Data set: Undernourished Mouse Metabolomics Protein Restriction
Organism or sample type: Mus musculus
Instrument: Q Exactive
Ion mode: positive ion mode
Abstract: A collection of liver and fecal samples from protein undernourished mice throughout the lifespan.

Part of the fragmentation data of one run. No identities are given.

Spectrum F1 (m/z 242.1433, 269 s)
55.0555: 62
69.0348: 202
69.0712: 32
76.0407: 35
79.0556: 23
81.0714: 34
83.0506: 960
93.0716: 28
107.0876: 45
112.0776: 61
121.1034: 33
139.1143: 844
140.0730: 83
149.0989: 35
158.0840: 22
167.1097: 999
168.0689: 57
186.0792: 23
242.1422: 43

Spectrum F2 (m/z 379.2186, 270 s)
79.0554: 70
81.0712: 77
91.0560: 100
93.0716: 102
95.0876: 75
97.0666: 191
105.0719: 176
109.0669: 90
119.0881: 56
121.0670: 728
123.0825: 155
131.0877: 126
133.1040: 67
143.0882: 96
145.1041: 142
147.1193: 196
155.0881: 107
157.1040: 191
171.1202: 77
173.0993: 54
175.1153: 74
268.1858: 95
279.1794: 126
297.1886: 118
307.1740: 126
325.1863: 194
343.1954: 182
379.2178: 999

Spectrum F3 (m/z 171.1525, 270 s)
50.0658: 30
55.0555: 302
67.9740: 34
71.9304: 33
72.0457: 899
81.0712: 36
83.0870: 340
86.0980: 67
89.0725: 999
89.9416: 59
93.0716: 62
100.1137: 73
107.0874: 49
111.0823: 83
116.0330: 38
125.0980: 60
130.9691: 60
148.9796: 90
153.0938: 49
171.1523: 960

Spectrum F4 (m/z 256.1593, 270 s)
67.0555: 249
69.0347: 135
69.0711: 110
71.0504: 123
76.0407: 572
79.0556: 229
81.0713: 454
91.0557: 127
93.0715: 535
95.0873: 999
97.0667: 214
99.0452: 48
105.0719: 341
107.0874: 185
117.0718: 66
119.0878: 296
121.1034: 839
123.0826: 336
135.1189: 239
137.1349: 104
139.1145: 220
145.1039: 680
163.1146: 878
181.1254: 578
199.1360: 58
210.1529: 159
238.1489: 83
256.1590: 453

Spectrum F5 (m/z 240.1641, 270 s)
55.0556: 64
57.0711: 103
67.0555: 66
69.0712: 578
73.0296: 51
76.0407: 718
79.0556: 88
81.0714: 691
83.0870: 92
93.0713: 66
95.0872: 354
105.0720: 70
109.0667: 212
121.1031: 94
123.0826: 90
123.1192: 999
137.1349: 346
138.0938: 119
147.1194: 113
165.1304: 208
172.1000: 317
184.1000: 92
194.1581: 129
240.1638: 566

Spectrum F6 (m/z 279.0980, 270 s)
57.0711: 58
67.0554: 22
77.0398: 20
81.0712: 36
91.0557: 30
92.0510: 65
97.0659: 23
97.0922: 20
105.0719: 37
108.0463: 78
117.0726: 42
121.0304: 44
124.0890: 131
130.0676: 20
140.8555: 20
149.0261: 963
156.0144: 76
173.0546: 56
201.0501: 227
204.0476: 167
205.0893: 39
219.0609: 306
234.1385: 22
279.0977: 999

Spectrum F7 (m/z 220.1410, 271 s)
55.0191: 53
55.0555: 512
61.0119: 331
67.0556: 67
69.0347: 57
69.0712: 60
73.0297: 39
79.0556: 54
81.0714: 84
83.0506: 22
83.0870: 333
85.0663: 22
97.1030: 701
107.0874: 109
115.0597: 78
125.0984: 793
143.1093: 217
203.1137: 999
220.1405: 35

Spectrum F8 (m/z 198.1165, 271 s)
55.0555: 28
67.0555: 126
76.0406: 246
79.0556: 72
81.0714: 227
93.0716: 33
95.0872: 481
96.0455: 52
96.0825: 62
100.0230: 33
110.0623: 49
123.0829: 110
124.0780: 999
138.0938: 253
152.1098: 214
166.0890: 80
175.9838: 34
191.2174: 33
198.1160: 327

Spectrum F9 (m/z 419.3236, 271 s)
57.0711: 515
69.0712: 31
70.9181: 29
71.0868: 999
85.1027: 496
86.0979: 94
87.9790: 35
127.1508: 74
149.0260: 893
167.0740: 38
232.0374: 37
249.1167: 38

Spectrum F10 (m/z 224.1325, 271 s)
58.0664: 129
59.0503: 19
60.0821: 111
73.0661: 135
76.0406: 20
79.0556: 249
91.0558: 190
93.0716: 690
95.0507: 69
97.9707: 16
103.0559: 20
105.0463: 29
107.0873: 30
113.9658: 39
117.0935: 15
119.0511: 78
121.0670: 239
121.1032: 39
131.1090: 21
149.0986: 39
155.9776: 36
159.9716: 21
161.1335: 14
165.0576: 381
177.9593: 41
200.9769: 35
207.1627: 17
224.1321: 999

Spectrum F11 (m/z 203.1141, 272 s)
55.0189: 66
55.0555: 918
61.0119: 505
67.0556: 157
69.0349: 118
69.0712: 102
71.0503: 41
73.0298: 47
77.8969: 41
79.0556: 113
81.0713: 136
82.0385: 38
83.0504: 48
83.0869: 453
93.0716: 53
97.1030: 999
107.0873: 161
115.0595: 69
125.0984: 646
143.1099: 87
203.1133: 92

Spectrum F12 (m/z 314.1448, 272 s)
184.1152: 98
212.1108: 155
268.1014: 999
286.1124: 117

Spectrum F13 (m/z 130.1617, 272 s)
57.0711: 96
67.0554: 13
74.0249: 116
74.0978: 85
84.0459: 52
84.0822: 69
85.0663: 32
86.0979: 24
87.0057: 47
88.1137: 573
102.0931: 13
103.0559: 14
130.1614: 999

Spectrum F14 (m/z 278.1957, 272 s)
58.0666: 39
84.0822: 149
91.0558: 517
97.0666: 100
105.0718: 362
115.0772: 78
117.0721: 330
124.0895: 45
129.0723: 106
130.0676: 198
138.0056: 48
155.0883: 91
178.0810: 80
179.0897: 69
191.0888: 200
201.0495: 70
203.0887: 62
204.0460: 58
204.0974: 87
205.1048: 68
218.1130: 129
219.0613: 96
233.0957: 62
233.1360: 285
265.2507: 51
278.1952: 999

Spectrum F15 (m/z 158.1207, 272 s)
55.0555: 26
55.9357: 135
56.0507: 433
69.0712: 206
70.0664: 112
72.9383: 61
83.0869: 24
86.0979: 372
90.9493: 28
102.0568: 234
112.1141: 999
125.0048: 22
128.9530: 96
130.0671: 33
130.1249: 80
135.9477: 43
146.9642: 38
153.9586: 28
158.1204: 144

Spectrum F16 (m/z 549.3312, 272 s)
79.0556: 57
81.0712: 90
93.0716: 64
95.0872: 59
105.0719: 83
107.0874: 113
108.0133: 64
119.0878: 99
121.1034: 63
126.0242: 539
131.0878: 52
133.1038: 62
143.0882: 68
145.1037: 113
147.1196: 63
157.1040: 87
159.1195: 95
171.1201: 81
173.1355: 58
197.1358: 152
199.1516: 105
213.1676: 52
253.1989: 88
307.2473: 175
335.2429: 93
460.2582: 139
478.2709: 999
496.2812: 175

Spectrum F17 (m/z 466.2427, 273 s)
69.0678: 47
93.0713: 65
105.9159: 54
121.0907: 60
142.9746: 50
161.0093: 52
211.1270: 166
212.1346: 80
225.1424: 95
269.1329: 79
270.1429: 68
271.1487: 72
285.1648: 423
285.1938: 79
343.1708: 159
344.1789: 999
466.2422: 713

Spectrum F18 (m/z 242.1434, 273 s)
55.0555: 78
57.0349: 29
67.0556: 29
69.0348: 147
69.0712: 174
76.0406: 108
79.0556: 116
81.0713: 133
83.0506: 817
85.0299: 54
93.0715: 131
99.0458: 55
105.0720: 58
107.0875: 242
109.0667: 66
111.0460: 47
112.0414: 31
112.0778: 57
121.1034: 138
131.0877: 60
139.1144: 747
140.0730: 57
142.0526: 51
149.0987: 222
167.1097: 999
168.0685: 43
224.1321: 52
242.1426: 91

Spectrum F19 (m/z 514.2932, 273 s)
79.0556: 117
81.0713: 194
91.0558: 104
93.0714: 165
95.0873: 158
105.0718: 233
107.0877: 236
108.0133: 126
119.0876: 178
121.1038: 104
126.0243: 895
131.0879: 160
143.0886: 122
145.1032: 248
157.1038: 170
159.1192: 237
171.1198: 214
173.1359: 135
185.1356: 105
197.1360: 297
199.1515: 178
213.1675: 157
224.0633: 133
253.1998: 187
307.2470: 307
335.2415: 173
460.2594: 194
478.2703: 999

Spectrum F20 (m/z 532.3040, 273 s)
79.0555: 103
81.0712: 142
91.0558: 105
93.0716: 151
95.0874: 144
105.0719: 160
107.0874: 230
108.0131: 108
119.0880: 124
126.0242: 976
131.0879: 107
133.1039: 78
143.0878: 126
145.1039: 180
147.1200: 69
157.1035: 131
159.1202: 127
171.1191: 149
197.1360: 263
199.1519: 143
213.1683: 74
253.1994: 140
307.2470: 241
335.2427: 265
350.1434: 77
353.2530: 105
460.2606: 192
478.2701: 999

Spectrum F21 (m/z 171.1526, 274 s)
55.0555: 266
69.0714: 37
72.0457: 999
83.0143: 48
83.0870: 332
89.0725: 935
89.9415: 40
93.0716: 36
100.1143: 44
107.0880: 45
109.9704: 35
111.0824: 94
125.0983: 98
130.9691: 53
148.9795: 108
153.0933: 79
171.1521: 920

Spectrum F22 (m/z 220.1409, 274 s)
55.0190: 55
55.0555: 590
61.0119: 409
67.0555: 63
69.0348: 71
69.0712: 84
73.0297: 42
79.0556: 55
81.0715: 96
83.0504: 22
83.0870: 458
85.0662: 25
90.0567: 38
97.1030: 834
107.0873: 132
115.0599: 54
125.0984: 915
143.1091: 250
203.1136: 999
220.1407: 34

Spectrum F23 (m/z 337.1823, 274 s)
124.0780: 189
136.0782: 484
164.0736: 999
182.0845: 782
319.1175: 21

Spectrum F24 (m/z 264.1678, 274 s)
55.0556: 22
58.9964: 51
69.0711: 48
76.0228: 102
77.0069: 999
79.9639: 21
93.0260: 23
94.0338: 776
185.0161: 24
264.1672: 96

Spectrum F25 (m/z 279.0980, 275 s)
57.0711: 65
67.0556: 33
81.0712: 27
91.0559: 70
92.0510: 86
95.0872: 35
97.0665: 23
105.0719: 50
108.0463: 95
117.0718: 21
121.0307: 52
124.0811: 19
124.0887: 114
130.0674: 22
149.0260: 947
156.0141: 76
173.0547: 56
183.0384: 20
201.0499: 275
204.0466: 133
219.0610: 349
233.1363: 26
279.0977: 999

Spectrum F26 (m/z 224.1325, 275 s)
58.0664: 152
60.0821: 90
73.0661: 73
77.0400: 25
79.0556: 306
91.0558: 200
93.0716: 722
95.0507: 47
103.0560: 36
105.0465: 31
105.0715: 15
107.0874: 22
113.9660: 57
119.0513: 97
121.0669: 236
141.9613: 25
149.0990: 18
155.9772: 59
156.9859: 16
159.9718: 34
165.0576: 371
177.9598: 24
200.9759: 32
224.1321: 999

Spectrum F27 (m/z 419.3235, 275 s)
57.0711: 574
71.0868: 999
85.1027: 480
121.0307: 49
127.1505: 64
149.0260: 830
167.0724: 68
181.0078: 34

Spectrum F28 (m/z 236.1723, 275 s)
56.0507: 343
75.0601: 51
77.0430: 61
86.0980: 152
87.1013: 75
104.0725: 999
105.0748: 223
107.0549: 60
119.0896: 44
122.9085: 53
133.1066: 185
135.0861: 101
159.0851: 50
171.1229: 170
236.1706: 434

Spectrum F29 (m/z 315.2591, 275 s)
55.0554: 158
57.0710: 77
67.0555: 150
69.0350: 93
69.0711: 395
79.0557: 122
81.0713: 295
93.0715: 318
95.0871: 121
97.0665: 181
97.1029: 208
105.0718: 136
107.0871: 145
121.1034: 597
123.0826: 86
131.0876: 111
133.0674: 817
139.1141: 565
149.0990: 156
157.1264: 79
185.1200: 120
203.1315: 999
259.1951: 536
269.1042: 597
289.8668: 69

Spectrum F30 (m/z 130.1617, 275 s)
57.0712: 77
74.0250: 122
74.0978: 94
78.0000: 19
84.0460: 34
84.0823: 65
85.0663: 19
86.0978: 22
87.0055: 81
88.1136: 561
102.0932: 15
113.9655: 15
130.1614: 999

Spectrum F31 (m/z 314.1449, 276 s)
81.0712: 21
91.0560: 20
93.0712: 20
105.0715: 27
135.0827: 20
159.1195: 24
184.1151: 79
212.1104: 110
268.1013: 999
286.1123: 124

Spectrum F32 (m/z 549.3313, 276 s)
67.0555: 66
81.0713: 101
93.0715: 106
95.0873: 85
105.0716: 105
107.0872: 77
119.0875: 117
126.0243: 596
131.0879: 105
133.1036: 67
143.0879: 83
145.1035: 152
147.1193: 68
157.1038: 126
159.1200: 124
171.1198: 106
173.1350: 72
197.1358: 117
199.1529: 102
253.2000: 60
307.2469: 116
335.2415: 207
460.2572: 156
478.2018: 59
478.2707: 999
496.2824: 326
514.2917: 87
532.3010: 59

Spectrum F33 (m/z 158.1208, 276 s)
55.0555: 23
55.9357: 138
56.0507: 500
69.0711: 220
70.0664: 105
72.9384: 58
83.0871: 31
86.0980: 429
90.9491: 33
102.0569: 260
112.1141: 999
128.9531: 88
130.0675: 41
130.1251: 70
135.9478: 43
146.9644: 37
153.9587: 28
158.1203: 179

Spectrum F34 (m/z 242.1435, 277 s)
55.0554: 77
55.0793: 49
67.0554: 42
69.0348: 182
69.0711: 106
76.0406: 174
79.0557: 139
81.0714: 143
83.0506: 718
91.0558: 51
93.0716: 110
95.0871: 45
107.0875: 195
109.0599: 50
109.0669: 93
121.1034: 155
123.1192: 112
131.0879: 105
135.8799: 40
139.1142: 778
140.0735: 56
149.0982: 205
167.1098: 999
168.0689: 70
185.1204: 48
193.1978: 44
242.1428: 118

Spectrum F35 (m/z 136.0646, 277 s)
75.0848: 10
91.0559: 183
94.0416: 11
105.0715: 12
118.0670: 113
119.0375: 57
119.0511: 19
122.9659: 11
136.0643: 999

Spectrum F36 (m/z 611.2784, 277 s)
81.0713: 87
119.0877: 89
123.0831: 80
126.0242: 932
157.1038: 218
159.1194: 79
169.1043: 67
171.1214: 87
183.1203: 168
185.1364: 68
197.1354: 138
199.1514: 90
208.0674: 177
209.1362: 241
211.1501: 98
223.1525: 74
225.1677: 91
227.1476: 143
235.1514: 97
253.1630: 117
317.2325: 175
335.2430: 519
353.2531: 112
460.2603: 401
478.2701: 999
496.2816: 282
514.2936: 674
531.3219: 128

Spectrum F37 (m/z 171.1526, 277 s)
55.0555: 259
72.0457: 999
72.0818: 40
77.9420: 35
83.0869: 350
89.0725: 965
89.9417: 32
93.0715: 51
100.1139: 69
107.0875: 51
108.0959: 41
111.0821: 106
125.0983: 87
125.9636: 41
130.9690: 54
148.9798: 57
153.0940: 88
171.1522: 942

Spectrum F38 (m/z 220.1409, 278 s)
55.0190: 44
55.0555: 556
61.0120: 320
67.0555: 66
69.0348: 64
69.0713: 73
73.0299: 46
79.0558: 59
81.0713: 91
83.0871: 332
90.0568: 45
97.1030: 816
107.0875: 108
115.0595: 82
125.0984: 824
143.1095: 242
203.1138: 999
220.1393: 40

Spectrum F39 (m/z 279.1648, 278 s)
55.0556: 28
57.0712: 61
67.0555: 41
69.0711: 31
81.0713: 75
85.0662: 27
91.0560: 40
92.0511: 99
95.0872: 62
105.0714: 43
108.0462: 95
117.0717: 29
121.0302: 35
123.0036: 22
124.0891: 148
149.0260: 999
156.0140: 68
171.2044: 21
173.0542: 51
201.0502: 229
204.0472: 199
207.8636: 22
219.0607: 372
261.1550: 56

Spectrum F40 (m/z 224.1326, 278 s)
53.0398: 20
56.9434: 22
58.0664: 147
60.0820: 71
73.0660: 26
77.0398: 29
79.0556: 268
91.0558: 197
93.0716: 788
95.0507: 64
103.0561: 25
105.0468: 37
107.0874: 23
113.9657: 47
119.0516: 85
121.0669: 248
121.1035: 57
126.0239: 20
141.9610: 29
149.0990: 41
155.9777: 31
165.0576: 358
177.9597: 27
200.9762: 36
224.1321: 999

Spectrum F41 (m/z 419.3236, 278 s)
56.0507: 29
57.0712: 536
71.0869: 999
85.1027: 554
119.0601: 30
121.0308: 66
127.1504: 77
129.0973: 28
149.0261: 891
167.0365: 35
174.9526: 31
218.0770: 31
288.9135: 33
351.4073: 37

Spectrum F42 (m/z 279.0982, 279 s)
57.0710: 52
65.0398: 30
67.0554: 52
69.0712: 19
81.0712: 52
91.0559: 68
92.0512: 64
95.0871: 76
103.0042: 19
105.0719: 52
108.0462: 69
109.1031: 34
117.0711: 28
119.0875: 19
121.0306: 43
121.0416: 21
124.0893: 134
148.0166: 21
149.0261: 910
156.0138: 70
173.0547: 33
201.0502: 217
204.0475: 104
213.1175: 32
219.0608: 373
224.2653: 20
261.1568: 25
279.0977: 999

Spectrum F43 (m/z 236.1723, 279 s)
54.0493: 44
56.0507: 235
67.9653: 43
86.0981: 67
87.1013: 51
104.0725: 999
105.0750: 130
133.1067: 122
135.0856: 89
171.1233: 131
236.1705: 326

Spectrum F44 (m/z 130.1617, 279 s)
57.0712: 70
67.0554: 14
74.0250: 107
74.0977: 78
78.0001: 20
84.0459: 45
84.0823: 70
85.0665: 43
86.0980: 27
87.0057: 69
88.1137: 574
102.0933: 13
113.9658: 12
130.1615: 999

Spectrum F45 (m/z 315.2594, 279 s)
55.0555: 107
57.0712: 52
67.0555: 125
69.0712: 394
79.0557: 177
81.0714: 296
93.0716: 196
95.0871: 183
97.0664: 167
97.1028: 94
105.0723: 62
107.0874: 107
111.1187: 116
121.1034: 544
131.0875: 59
133.0671: 66
139.0626: 66
139.1146: 617
149.0987: 96
185.1195: 126
203.1312: 999
213.1132: 99
226.0189: 84
252.1639: 82
259.1951: 406
269.1047: 469

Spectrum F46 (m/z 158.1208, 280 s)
55.9357: 97
56.0508: 502
69.0712: 221
70.0664: 104
72.9385: 39
83.0870: 21
86.0980: 420
90.9493: 20
95.0872: 20
102.0568: 240
112.1142: 999
128.9532: 65
130.0674: 34
130.1257: 60
135.9480: 28
146.9641: 32
158.1205: 177

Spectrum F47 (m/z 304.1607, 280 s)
55.0555: 31
76.0407: 33
79.0557: 95
105.0721: 32
110.0620: 125
113.0620: 113
119.0875: 49
121.0668: 29
131.0879: 42
135.0831: 62
145.1039: 74
149.0622: 108
156.0683: 286
158.1119: 29
159.0835: 95
159.1197: 63
172.0913: 174
173.0992: 191
173.1358: 53
180.1050: 40
181.1082: 37
185.0992: 38
186.1071: 147
187.1151: 822
201.1310: 682
211.1153: 39
229.1264: 999
304.1603: 49

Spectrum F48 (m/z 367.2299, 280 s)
69.0710: 25
79.0555: 25
93.0716: 41
110.0618: 44
112.0868: 24
131.0876: 28
135.0828: 45
137.0601: 25
149.0622: 60
156.0682: 323
159.0835: 56
159.1196: 68
172.0909: 53
173.0988: 81
173.1360: 30
185.0994: 57
187.1152: 392
201.1307: 409
211.1158: 49
229.1263: 999
295.8216: 27
304.1597: 648

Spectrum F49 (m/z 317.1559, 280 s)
67.0556: 28
79.0556: 29
81.0712: 27
91.0559: 22
93.0716: 57
106.0670: 153
107.0749: 38
120.0831: 48
122.0621: 44
132.0829: 74
134.0625: 197
135.0703: 44
136.0782: 180
148.0783: 999
149.0860: 34
166.0893: 755
174.0950: 72
176.0740: 106
194.0847: 661
229.1377: 60
257.1334: 25
271.1488: 215
289.1596: 35
299.1443: 173
317.1544: 31

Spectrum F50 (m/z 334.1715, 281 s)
55.0554: 44
67.0555: 48
76.0405: 59
79.0556: 43
81.0714: 87
95.0502: 34
97.0666: 60
99.0457: 56
101.0614: 47
131.0719: 40
148.0785: 92
151.0783: 89
156.0687: 59
165.0934: 42
166.0884: 45
175.0776: 43
179.0734: 280
189.0947: 130
189.1309: 60
190.1024: 63
203.1102: 198
211.1647: 40
217.1259: 107
231.1418: 361
241.1256: 80
256.1204: 80
259.1372: 999
302.1257: 38

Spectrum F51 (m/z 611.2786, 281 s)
81.0714: 64
93.0721: 70
95.0869: 117
123.0825: 68
126.0242: 754
133.1039: 94
143.0877: 71
157.1041: 91
159.1200: 71
169.1045: 91
183.1197: 109
185.0986: 62
208.0677: 167
209.1359: 103
223.1513: 63
227.1475: 207
235.1518: 107
253.1633: 129
317.2308: 147
335.2422: 418
353.2520: 106
431.1964: 85
460.2585: 310
478.2711: 999
496.2816: 267
514.2932: 519
531.3136: 67
585.4249: 86
